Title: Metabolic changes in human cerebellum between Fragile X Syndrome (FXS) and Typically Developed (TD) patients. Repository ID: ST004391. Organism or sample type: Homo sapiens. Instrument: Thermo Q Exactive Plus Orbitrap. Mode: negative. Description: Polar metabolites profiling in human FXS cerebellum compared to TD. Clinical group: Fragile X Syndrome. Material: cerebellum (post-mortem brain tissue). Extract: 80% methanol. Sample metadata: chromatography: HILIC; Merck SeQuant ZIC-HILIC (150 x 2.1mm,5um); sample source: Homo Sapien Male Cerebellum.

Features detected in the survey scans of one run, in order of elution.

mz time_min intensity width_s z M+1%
109.941 7.85 2.0e4 15 - -
82.960 7.85 1.6e4 7 - -
203.028 7.87 6.3e4 9 - -
116.932 7.87 3.4e4 38 - -
196.903 7.87 3.1e4 38 - -
357.013 7.87 2.8e4 16 - -
155.975 7.87 2.6e4 9 - -
257.953 7.87 2.4e4 8 - -
259.091 7.87 2.0e4 8 - -
327.022 7.87 1.8e4 6 - -
172.957 7.87 1.6e4 9 - -
302.073 7.89 1.4e5 16 1 12
269.965 7.89 3.5e4 9 - -
258.009 7.89 3.3e4 7 - -
155.070 7.89 3.1e4 184 - -
170.081 7.89 1.7e4 12 - -
132.056 7.92 1.4e5 19 - -
131.034 7.92 8.3e4 13 - -
192.036 7.92 7.7e4 9 - -
91.029 7.92 7.5e4 7 - -
120.056 7.92 7.5e4 16 - -
163.061 7.92 7.3e4 6 - -
148.051 7.92 6.9e4 19 - -
271.103 7.92 5.3e4 6 1 7
134.035 7.92 5.1e4 6 - -
105.045 7.92 4.7e4 17 - -
208.010 7.92 4.1e4 9 - -
187.061 7.92 3.7e4 13 - -
173.045 7.92 3.6e4 10 - -
93.000 7.92 3.4e4 128 - -
97.028 7.92 2.9e4 12 - -
207.138 7.92 2.6e4 33 - -
183.138 7.92 2.6e4 47 - -
184.061 7.92 2.6e4 10 - -
319.106 7.92 2.5e4 12 - -
239.077 7.92 2.2e4 13 - -
305.040 7.92 1.7e4 7 - -
165.055 7.92 1.7e4 9 - -
273.983 7.92 1.6e4 7 - -
137.035 7.94 3.5e4 29 - -
321.070 7.94 2.9e4 14 - -
90.026 7.94 2.8e4 38 - -
228.064 7.94 2.4e4 10 - -
147.029 7.94 2.3e4 7 - -
136.039 7.94 2.1e4 13 - -
271.960 7.94 1.6e4 7 - -
305.096 7.95 6.7e4 14 1 6
214.044 7.97 4.4e4 17 - -
342.154 7.97 3.6e4 11 - -
319.047 7.97 3.6e4 11 - -
273.076 7.97 3.0e4 17 - -
285.954 7.97 2.7e4 14 - -
204.990 7.97 2.6e4 14 - -
150.001 7.97 2.2e4 29 - -
166.022 7.97 2.0e4 34 - -
401.024 7.97 1.9e4 14 - -
310.126 7.97 1.8e4 11 - -
370.147 7.97 1.7e4 9 - -
228.990 7.97 1.6e4 12 - -
89.042 7.99 1.6e5 6 - -
203.982 7.99 4.2e4 14 - -
97.028 7.99 4.0e4 6 - -
140.071 7.99 4.0e4 84 - -
205.987 7.99 3.2e4 13 - -
470.103 7.99 3.0e4 11 - -
143.034 7.99 2.6e4 48 - -
269.024 7.99 2.3e4 22 - -
603.169 7.99 2.2e4 9 - -
388.169 7.99 1.7e4 10 - -
241.092 7.99 1.6e4 11 - -
146.060 7.99 1.6e4 7 - -
414.171 7.99 2.7e4 10 - -
318.049 7.99 2.3e4 13 - -
300.091 7.99 1.6e4 11 - -
162.957 8.01 6.2e4 95 - -
450.116 8.01 4.9e4 9 1 27
113.060 8.01 3.3e4 295 - -
239.201 8.01 3.1e4 43 - -
654.341 8.01 2.8e4 6 - -
185.997 8.01 2.4e4 7 - -
589.218 8.01 2.3e4 11 1 20
125.060 8.01 2.1e4 9 - -
231.013 8.01 1.9e4 14 - -
211.170 8.01 1.8e4 6 - -
448.121 8.02 1.3e5 9 - -
601.173 8.02 5.3e4 8 1 38
392.202 8.02 4.7e4 8 1 16
676.323 8.02 1.9e4 10 1 28
605.191 8.02 1.6e4 11 - -
112.050 8.04 1.6e5 16 - -
261.132 8.04 1.5e5 8 1 12
436.165 8.04 1.2e5 10 1 15
154.061 8.04 9.3e4 25 - -
472.179 8.04 9.0e4 10 1 21
140.939 8.04 8.6e4 10 - -
227.992 8.04 8.5e4 21 - -
317.051 8.04 7.8e4 13 - -
230.987 8.04 6.6e4 10 1 14
136.051 8.04 5.2e4 12 - -
449.119 8.04 4.2e4 9 - -
256.096 8.04 4.0e4 11 - -
122.035 8.04 3.8e4 9 - -
107.024 8.04 3.4e4 9 - -
110.035 8.04 2.9e4 9 - -
124.050 8.04 2.6e4 6 - -
197.021 8.04 2.6e4 10 - -
406.099 8.04 2.5e4 9 - -
175.062 8.04 2.5e4 6 - -
545.254 8.04 2.5e4 10 1 22
494.202 8.04 2.4e4 13 - -
301.086 8.04 2.1e4 9 - -
156.066 8.04 2.0e4 17 - -
273.052 8.04 2.0e4 7 - -
304.079 8.04 2.0e4 11 - -
458.148 8.04 1.6e4 14 - -
318.096 8.04 1.6e5 11 1 10
387.165 8.04 1.1e5 10 - -
269.980 8.06 1.0e5 15 - -
203.992 8.06 6.7e4 16 - -
452.139 8.06 5.1e4 11 - -
275.030 8.06 3.3e4 11 - -
213.143 8.06 2.6e4 20 - -
231.986 8.06 2.6e4 10 - -
113.034 8.06 2.3e4 23 - -
374.032 8.06 2.2e4 11 - -
90.043 8.06 2.2e4 11 - -
89.036 8.06 2.2e4 10 - -
434.987 8.06 2.1e4 11 1 43
317.042 8.06 2.1e4 11 - -
93.016 8.06 1.9e4 13 - -
136.996 8.06 1.7e4 25 - -
123.044 8.09 1.1e5 46 - -
168.017 8.09 8.3e4 17 - -
170.996 8.09 8.0e4 35 - -
92.024 8.09 4.7e4 12 - -
130.040 8.09 3.6e4 11 - -
247.972 8.09 3.5e4 13 - -
164.954 8.09 2.6e4 19 - -
211.082 8.09 2.3e4 10 - -
355.188 8.09 2.1e4 23 - -
172.957 8.09 1.8e4 7 - -
142.050 8.09 1.7e4 11 - -
129.055 8.11 1.5e5 14 - -
404.105 8.11 6.7e4 18 - -
219.991 8.11 3.8e4 29 - -
147.029 8.11 3.6e4 6 - -
134.035 8.11 3.4e4 10 - -
230.018 8.11 3.1e4 3 - -
170.041 8.11 2.7e4 16 - -
339.033 8.11 2.7e4 15 - -
124.050 8.11 2.5e4 9 - -
74.989 8.11 2.4e4 14 - -
201.113 8.11 2.3e4 60 - -
85.998 8.11 2.0e4 9 - -
334.047 8.11 1.8e4 7 - -
463.121 8.11 2.3e4 4 - -
128.034 8.13 7.9e4 6 - -
332.051 8.13 3.1e4 6 - -
110.999 8.13 3.0e4 16 - -
144.915 8.13 3.0e4 65 - -
116.923 8.13 3.0e4 10 - -
201.906 8.13 2.9e4 10 - -
126.055 8.13 2.7e4 38 - -
141.055 8.13 2.4e4 12 - -
100.003 8.13 2.3e4 38 - -
116.933 8.13 2.2e4 6 - -
451.165 8.13 2.0e4 5 - -
242.052 8.13 2.0e4 8 - -
226.844 8.13 1.8e4 7 - -
211.134 8.13 1.8e4 10 - -
320.095 8.14 2.3e4 7 - -
294.029 8.16 5.7e4 10 1 15
277.059 8.16 3.9e4 6 - -
314.088 8.16 3.1e4 6 - -
105.988 8.16 2.8e4 36 - -
354.033 8.16 1.8e4 9 - -
478.121 8.16 1.7e4 6 - -
230.039 8.18 1.6e5 7 1 6
346.056 8.18 1.2e5 13 - -
262.972 8.18 4.8e4 15 - -
95.024 8.18 2.6e4 84 - -
487.179 8.18 2.4e4 9 - -
138.909 8.18 2.2e4 13 - -
114.055 8.18 2.1e4 19 - -
186.114 8.18 2.0e4 6 - -
300.954 8.18 1.9e4 6 - -
334.106 8.18 1.8e4 17 - -
122.966 8.18 1.6e4 6 - -
256.846 8.18 1.6e4 10 - -
284.980 8.19 6.1e4 9 1 7
284.964 8.19 3.5e4 19 - -
329.087 8.19 2.9e4 9 - -
183.017 8.21 7.2e4 16 - -
207.036 8.21 7.1e4 12 - -
356.150 8.21 3.9e4 9 - -
223.010 8.21 2.9e4 16 - -
220.101 8.21 2.0e4 10 - -
245.987 8.21 1.9e4 6 - -
286.960 8.21 1.6e4 19 - -
325.126 8.21 1.6e4 4 - -
